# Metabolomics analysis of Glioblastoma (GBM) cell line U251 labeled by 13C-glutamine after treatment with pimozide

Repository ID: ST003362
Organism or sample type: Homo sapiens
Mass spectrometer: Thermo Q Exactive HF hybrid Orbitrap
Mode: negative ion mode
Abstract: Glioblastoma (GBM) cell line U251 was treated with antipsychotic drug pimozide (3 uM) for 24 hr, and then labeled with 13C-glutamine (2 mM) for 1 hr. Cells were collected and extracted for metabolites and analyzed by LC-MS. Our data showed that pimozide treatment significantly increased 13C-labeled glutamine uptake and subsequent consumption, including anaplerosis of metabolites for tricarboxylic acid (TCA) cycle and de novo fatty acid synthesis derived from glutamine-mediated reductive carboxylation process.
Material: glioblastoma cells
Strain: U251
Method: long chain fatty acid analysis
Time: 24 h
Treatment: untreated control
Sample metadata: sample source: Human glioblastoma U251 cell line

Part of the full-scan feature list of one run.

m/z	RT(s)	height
533.043	641	6.1e4
469.029	641	7.7e4
526.828	641	6.4e4
744.416	642	7.8e4
196.025	642	7.5e4
592.301	642	7.9e4
531.025	642	6.1e4
608.316	642	3.8e5
360.222	642	3.4e5
636.350	642	3.3e5
530.302	642	2.8e5
317.089	642	1.9e5
743.414	642	1.6e5
557.318	642	1.2e5
645.037	642	6.8e4
772.516	642	6.6e4
495.746	642	3.2e5
584.358	642	2.4e5
544.268	642	1.9e5
590.347	642	1.6e5
604.363	642	1.4e5
594.342	642	9.8e4
587.011	642	9.1e4
188.093	642	7.4e4
677.042	642	6.8e4
270.217	642	1.7e5
564.330	642	1.5e5
398.328	642	1.4e5
647.344	642	8.3e4
465.018	642	6.6e4
212.658	642	6.4e4
301.239	643	9.6e4
391.164	643	8.8e4
549.014	643	7.9e4
545.272	643	6.7e4
578.347	643	1.3e5
697.052	643	8.4e4
446.340	643	7.0e4
508.268	643	1.1e5
598.337	643	7.6e4
293.212	643	2.1e5
502.148	643	2.0e5
788.549	643	8.5e4
611.029	643	7.1e4
379.913	643	6.1e4
555.218	643	2.4e5
372.276	643	6.2e4
569.229	643	1.4e5
675.045	644	7.9e4
637.012	644	7.2e4
669.019	644	6.9e4
313.239	644	8.6e4
506.092	644	1.1e5
556.219	644	8.3e4
581.022	644	6.6e4
660.389	644	6.6e4
593.039	644	6.2e4
451.151	644	1.9e5
551.034	644	7.7e4
568.269	645	4.1e5
483.152	645	8.1e4
701.023	645	6.5e4
535.313	645	7.2e4
549.328	645	7.1e4
669.012	645	6.8e4
583.290	645	3.5e5
291.160	645	2.5e5
719.216	645	8.8e4
460.282	645	7.1e4
295.228	646	3.9e5
687.278	646	1.4e5
701.294	646	1.6e5
605.006	646	6.5e4
330.265	646	9.1e4
622.297	646	6.8e4
281.212	646	6.3e4
316.249	646	1.0e5
197.155	647	8.2e4
636.392	647	2.7e5
594.283	647	1.9e5
608.296	647	1.4e5
505.258	647	1.2e5
538.350	647	7.9e4
371.329	647	2.2e5
626.223	647	9.6e4
661.024	647	7.2e4
637.014	648	6.7e4
777.321	648	1.6e5
416.375	648	1.6e5
385.344	648	1.5e5
511.351	648	1.9e5
359.208	649	1.6e5
333.265	649	1.0e5
570.284	649	9.8e4
319.249	649	9.6e4
475.331	649	9.5e4
493.350	650	3.5e5
560.336	650	7.8e4
491.362	650	7.7e4
493.306	650	7.7e4
391.192	650	2.0e5
285.244	650	8.4e4
546.320	650	6.1e4
405.208	650	2.4e5
375.161	650	1.8e5
479.375	650	7.4e4
329.155	650	3.2e5
569.333	650	1.1e5
696.353	650	7.5e4
549.328	651	1.7e5
249.150	651	1.2e5
287.223	651	7.2e4
535.313	651	1.7e5
360.222	651	6.9e4
660.390	652	7.5e4
339.182	652	6.7e4
648.348	652	9.8e4
634.335	652	7.4e4
582.370	652	1.1e5
563.348	652	7.9e4
669.011	652	6.3e4
704.418	652	8.4e4
638.278	653	7.7e4
690.404	653	1.0e5
581.023	653	6.3e4
278.148	653	1.4e5
466.331	653	3.1e5
546.282	653	1.5e5
419.303	653	7.0e4
579.305	653	6.4e4
622.375	654	3.8e5
405.287	654	7.1e4
325.201	654	6.6e4
480.345	654	2.2e5
700.388	654	8.0e4
404.151	654	1.4e5
623.379	654	1.3e5
645.305	654	1.3e5
713.399	654	2.6e5
699.383	654	2.6e5
607.289	654	3.8e5
779.328	654	2.0e5
519.150	654	1.8e5
507.095	654	1.3e5
292.164	654	7.4e4
379.157	654	7.2e4
598.168	654	6.3e4
566.161	655	9.4e4
534.156	655	9.6e4
637.013	655	8.2e4
693.032	655	7.3e4
552.147	655	7.2e4
470.160	655	6.7e4
188.972	655	6.4e4
506.092	655	3.6e5
528.272	655	3.2e5
255.197	655	1.6e5
456.144	655	9.9e4
488.082	655	8.6e4
669.020	655	8.0e4
291.160	655	3.4e5
499.166	655	1.9e5
220.960	655	7.4e4
605.007	655	6.7e4
661.027	655	6.9e4
529.275	655	8.8e4
498.171	656	4.1e5
597.013	656	6.7e4
552.272	656	1.8e5
518.250	656	2.3e5
697.053	656	7.8e4
599.016	656	6.6e4
651.026	656	1.0e5
202.987	656	7.8e4
711.027	656	6.4e4
561.270	656	1.7e5
634.333	657	1.9e5
575.287	657	9.7e4
377.291	657	8.9e4
648.350	657	3.0e5
638.278	657	1.9e5
508.754	657	1.4e5
515.266	657	1.0e5
391.307	657	9.8e4
556.318	657	9.3e4
389.290	657	9.2e4
564.351	657	7.8e4
506.325	657	1.0e5
662.366	657	1.1e5
563.347	657	2.4e5
360.222	657	1.1e5
375.276	657	7.9e4
291.200	657	2.1e5
701.025	657	6.8e4
650.366	657	6.6e4
645.034	657	6.1e4
597.305	657	1.1e5
610.375	657	6.9e4
669.013	658	8.5e4
616.326	658	7.0e4
563.037	658	6.1e4
439.303	658	6.5e4
433.141	658	7.3e4
438.299	658	2.2e5
598.373	658	6.8e4
479.334	658	2.4e5
285.244	658	1.3e5
584.357	658	9.8e4
249.580	659	8.0e4
351.221	659	6.4e4
436.285	659	2.1e5
637.006	659	7.5e4
249.079	659	2.9e5
639.278	659	1.4e5
785.507	659	7.5e4
653.293	659	1.6e5
671.215	660	9.6e4
599.017	660	6.1e4
340.250	660	2.6e5
461.328	660	1.9e5
293.212	660	1.4e5
481.299	660	1.1e5
339.254	660	8.4e4
620.294	660	1.3e5
378.232	660	2.0e5
524.336	660	1.3e5
329.155	660	1.1e5
614.349	660	8.6e4
697.052	660	7.8e4
628.364	660	7.1e4
379.157	660	6.1e4
475.344	660	1.8e5
451.362	660	7.8e4
341.253	660	6.3e4
337.203	661	8.0e4
450.359	661	2.6e5
414.287	661	6.2e4
683.033	661	9.6e4
267.197	661	3.0e5
488.757	661	1.6e5
325.237	661	1.1e5
383.208	661	9.1e4
549.024	661	6.4e4
743.054	661	7.6e4
523.352	662	4.2e5
608.355	662	4.1e5
466.330	662	2.8e5
760.519	662	2.7e5
598.280	662	2.4e5
385.260	662	1.3e5
516.320	662	1.2e5
755.079	662	1.0e5
792.526	662	9.4e4
570.378	662	9.0e4
404.248	662	8.0e4
543.340	662	7.6e4
594.340	662	2.6e5
741.060	662	2.1e5
622.372	662	1.5e5
361.167	662	6.5e4
742.061	662	9.0e4
595.290	662	3.5e5
281.157	662	2.7e5
469.029	662	6.1e4
765.580	663	1.3e5
347.152	663	1.1e5
790.531	663	1.1e5
662.405	663	3.8e5
366.226	663	9.5e4
637.006	663	7.5e4
295.226	663	1.6e5
311.223	663	8.8e4
285.208	663	6.7e4
755.072	663	6.7e4
391.177	663	6.4e4
298.240	663	6.3e4
377.162	664	1.2e5
384.149	664	7.9e4
352.211	664	1.6e5
355.286	664	1.3e5
604.363	664	2.4e5
590.347	664	3.3e5
381.229	664	4.3e5
367.213	664	2.6e5
383.281	665	2.8e5
221.191	665	9.3e4
265.181	665	3.1e5
361.206	665	1.5e5
466.293	665	6.9e4
223.171	665	2.5e5
560.297	665	7.1e4
578.219	665	6.3e4
507.273	665	2.6e5
480.343	666	6.6e4
578.347	666	8.1e4
430.227	666	6.6e4
592.362	666	6.8e4
273.234	666	6.6e4
622.309	667	6.8e4
518.287	667	2.1e5
762.477	667	1.2e5
399.275	667	1.1e5
727.037	667	6.6e4
504.271	667	2.9e5
536.209	667	1.8e5
340.249	667	1.7e5
535.349	667	3.2e5
439.294	667	6.2e4
521.334	668	4.3e5
637.010	668	7.4e4
608.357	668	2.2e5
250.145	668	1.5e5
358.261	668	6.1e4
404.151	668	2.1e5
347.108	668	2.8e5
393.286	668	7.3e4
552.352	668	6.8e4
554.348	668	6.6e4
424.343	669	1.6e5
437.224	669	1.5e5
270.216	669	2.0e5
677.041	669	6.3e4
711.025	669	7.9e4
407.302	669	8.7e4
319.194	669	7.8e4
709.039	669	7.1e4
570.285	669	2.8e5
606.339	669	1.2e5
235.171	669	1.5e5
389.178	669	9.1e4
547.284	669	7.9e4
579.222	670	6.6e4
293.212	670	1.7e5
464.315	670	8.6e4
605.005	670	6.2e4
560.298	670	1.8e5
578.220	670	1.8e5
546.281	670	2.7e5
633.039	670	8.3e4
592.324	670	7.6e4
437.024	670	6.5e4
479.332	671	9.7e4
651.377	671	9.6e4
544.266	671	7.8e4
596.268	671	6.1e4
425.110	671	1.0e5
200.174	671	9.7e4
430.354	671	6.1e4
620.358	671	7.0e4
377.291	672	8.2e4
416.339	672	8.1e4
636.391	672	2.2e5
600.321	672	6.6e4
363.276	672	6.6e4
638.278	673	3.8e5
583.333	673	8.0e4
372.276	673	7.0e4
662.408	673	2.3e5
637.013	673	7.8e4
283.228	673	2.1e5
583.380	673	1.8e5
634.333	673	3.2e5
769.933	673	9.4e4
196.025	673	7.4e4
340.250	673	7.4e4
531.273	673	2.8e5
556.318	673	2.1e5
662.363	673	1.6e5
508.754	673	3.5e5
610.375	673	1.6e5
639.280	673	1.6e5
663.411	673	9.8e4
203.525	673	8.6e4
565.355	673	6.7e4
769.432	674	1.2e5
552.310	674	6.4e4
628.364	674	2.3e5
509.756	674	9.7e4
211.171	674	7.1e4
223.171	674	1.5e5
645.306	674	3.9e5
614.348	674	2.9e5
291.058	674	1.4e5
291.200	674	9.5e4
292.138	674	8.9e4
235.002	674	6.1e4
337.184	675	7.6e4
569.024	675	7.3e4
695.032	675	6.9e4
327.254	675	4.3e5
554.347	675	2.7e5
365.201	675	1.5e5
247.171	675	1.0e5
249.580	675	6.3e4
255.088	675	2.9e5
267.197	675	1.0e5
365.119	675	9.3e4
405.154	675	8.1e4
519.026	675	6.3e4
555.351	675	8.9e4
